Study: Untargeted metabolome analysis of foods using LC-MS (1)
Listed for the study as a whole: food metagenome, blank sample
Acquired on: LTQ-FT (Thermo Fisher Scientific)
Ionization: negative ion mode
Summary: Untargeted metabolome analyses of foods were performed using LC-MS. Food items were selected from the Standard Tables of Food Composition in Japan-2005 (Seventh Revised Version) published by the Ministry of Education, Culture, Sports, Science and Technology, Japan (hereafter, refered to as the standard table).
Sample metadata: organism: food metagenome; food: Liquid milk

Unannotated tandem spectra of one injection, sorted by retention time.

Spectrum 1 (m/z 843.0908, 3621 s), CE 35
>50%: 806.9078; 824.0211. 15-50%: 764.3850; 796.8079. 4-15%: 639.3704; 768.6548; 821.6356; 825.1313.

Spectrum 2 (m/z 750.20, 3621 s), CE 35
>50%: 574.0401; 608.0207; 732.3879. 15-50%: 256.9611; 620.6102; 642.5034; 674.3937; 714.3156. 4-15%: 734.9583.

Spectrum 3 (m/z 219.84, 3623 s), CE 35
>50%: 201.8074. 15-50%: 201.1309. 4-15%: 191.0159. <4%: 178.0212.

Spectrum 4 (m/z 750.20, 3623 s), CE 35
>50%: 642.9908; 658.0154; 720.4936. 15-50%: 502.0158; 634.7054; 645.9161; 653.6078; 688.2898; 710.6284; 732.0383.

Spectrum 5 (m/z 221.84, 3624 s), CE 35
>50%: 203.7844. 4-15%: 131.1302; 178.0686; 193.2183.

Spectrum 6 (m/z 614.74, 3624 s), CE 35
>50%: 508.0659; 597.0409. 15-50%: 518.1800; 550.0502; 555.1783; 576.3372; 577.7816; 578.4124; 596.2222. 4-15%: 179.8840; 449.4850; 513.0352; 529.8583; 541.2702; 567.9483; 583.0739; 595.3608.

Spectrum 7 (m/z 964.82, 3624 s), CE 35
>50%: 349.3383; 744.5195; 905.3888; 946.7866. 15-50%: 782.3582; 865.3610; 920.4870; 924.9621. 4-15%: 946.0953.

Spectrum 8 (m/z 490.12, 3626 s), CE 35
>50%: 454.2538. 4-15%: 452.2430; 455.3061. <4%: 443.9352; 481.4504.

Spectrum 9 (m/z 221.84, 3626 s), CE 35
>50%: 203.9607. 4-15%: 131.0644; 149.0081; 160.9604; 177.1191; 177.9698; 191.1554. <4%: 113.8500; 204.9675.

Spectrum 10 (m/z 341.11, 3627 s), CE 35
>50%: 323.3969. 15-50%: 322.3987; 325.3235. 4-15%: 112.8501; 179.1044; 203.2444; 225.1662; 241.1633; 269.1174; 270.2579; 271.1400; 279.3336; 281.3530; 286.7560; 295.1269; 297.1794; 305.0834; 306.1455. <4%: 247.2649; 256.8834.

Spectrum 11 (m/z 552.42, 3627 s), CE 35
>50%: 516.0331. 15-50%: 202.8307; 428.1363; 456.1622; 461.8093; 479.8947; 506.1822; 514.3354; 546.0876. 4-15%: 200.7986; 219.0589; 219.8859; 222.0409; 237.8742; 282.7814; 309.0165; 354.2083; 377.8392; 388.1868; 409.1251; 425.3688; 478.0113; 507.1091; 508.4044; 517.3344; 529.1406; 534.0344; 549.4722. <4%: 469.1844.

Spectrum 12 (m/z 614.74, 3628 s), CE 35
>50%: 605.8698. 15-50%: 330.0548; 353.2109; 429.4706; 518.2010; 532.0181; 548.0567; 554.0432; 567.8262; 568.9013; 570.2419; 579.6889; 585.4424; 594.7776; 595.4144; 596.2222; 596.9240. 4-15%: 181.9424; 203.1559; 228.9990; 356.0120; 377.3736; 446.6810; 546.2039; 555.5965; 559.7899; 576.9923; 577.7668; 601.0391.

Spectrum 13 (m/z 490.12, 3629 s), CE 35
>50%: 454.1672. 4-15%: 452.2095. <4%: 443.1738; 444.1047; 455.1350.

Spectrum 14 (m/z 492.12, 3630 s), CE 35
>50%: 456.2428. 15-50%: 445.2997; 454.2272. 4-15%: 446.2124; 447.9289.

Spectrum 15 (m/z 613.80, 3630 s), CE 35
>50%: 282.0026; 540.6933; 566.6339; 570.2203; 582.8461. 15-50%: 217.9460; 280.9383; 334.6699; 422.1878; 470.3524; 479.0735; 512.0071; 513.5995; 529.6638; 531.4128; 556.0903; 570.8951; 577.3242; 584.5655; 594.9633; 596.6577. 4-15%: 298.2351; 425.3988.

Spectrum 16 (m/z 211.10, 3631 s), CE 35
>50%: 167.1171. 15-50%: 193.0648.

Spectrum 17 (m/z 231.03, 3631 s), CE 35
>50%: 151.0615. 4-15%: 79.8998; 184.9812; 186.9644; 194.8620; 202.9109; 213.0954. <4%: 116.9471.

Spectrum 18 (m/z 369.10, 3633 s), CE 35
>50%: 323.2092. 15-50%: 351.1503. 4-15%: 295.0972. <4%: 325.1147; 333.1814; 350.1326.

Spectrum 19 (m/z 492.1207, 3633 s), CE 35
>50%: 456.3614. 15-50%: 445.3573; 454.2646; 455.3438. 4-15%: 382.2461; 395.3215; 446.2672; 448.4260; 473.9684; 475.0667.

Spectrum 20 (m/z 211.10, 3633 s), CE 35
>50%: 167.0262. 15-50%: 193.0672.

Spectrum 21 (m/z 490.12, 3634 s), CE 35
>50%: 454.2314. 4-15%: 394.2553. <4%: 444.3228; 452.2393; 455.2204.

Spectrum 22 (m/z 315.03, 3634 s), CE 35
>50%: 235.0695. 4-15%: 236.1492; 271.0439; 297.3042. <4%: 279.2207.

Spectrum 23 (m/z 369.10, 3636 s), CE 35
>50%: 323.1453. 15-50%: 295.1041. 4-15%: 351.3516.

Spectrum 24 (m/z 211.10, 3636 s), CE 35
>50%: 167.0551. 15-50%: 193.0679.

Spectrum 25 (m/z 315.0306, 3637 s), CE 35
>50%: 235.1494. 4-15%: 236.2783; 269.1702; 271.0140; 297.2033. <4%: 300.1074.

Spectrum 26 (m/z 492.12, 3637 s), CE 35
>50%: 454.2693; 456.2149. 15-50%: 445.4359; 455.3106. 4-15%: 446.4192; 473.8013. <4%: 407.0793.

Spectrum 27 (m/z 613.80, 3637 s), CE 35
>50%: 595.7213. 15-50%: 512.6885; 523.3019; 525.1210; 567.1462; 567.9489; 568.7628; 593.9057. 4-15%: 181.0970; 268.9481; 280.9712; 315.3310; 435.3611; 478.3841; 482.2329; 532.4069; 541.4911; 542.2127; 578.2570; 587.8257; 597.3299.

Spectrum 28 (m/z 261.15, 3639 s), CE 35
>50%: 243.1018. 4-15%: 245.1626.

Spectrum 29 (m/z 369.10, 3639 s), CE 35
>50%: 323.1105. 15-50%: 351.1894. 4-15%: 271.1523; 295.1524; 325.2117; 350.2503; 351.8725.

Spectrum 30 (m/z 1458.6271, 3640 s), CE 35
>50%: 640.5199; 1151.4351; 1364.4307; 1414.6085. 15-50%: 735.4946; 777.6873; 825.5339; 1133.7480; 1221.7859; 1244.4500. 4-15%: 715.4349; 1256.8763; 1274.7256; 1286.6801; 1312.7706; 1350.5415; 1365.1611; 1371.6229; 1440.2463. <4%: 510.2166; 843.7827.
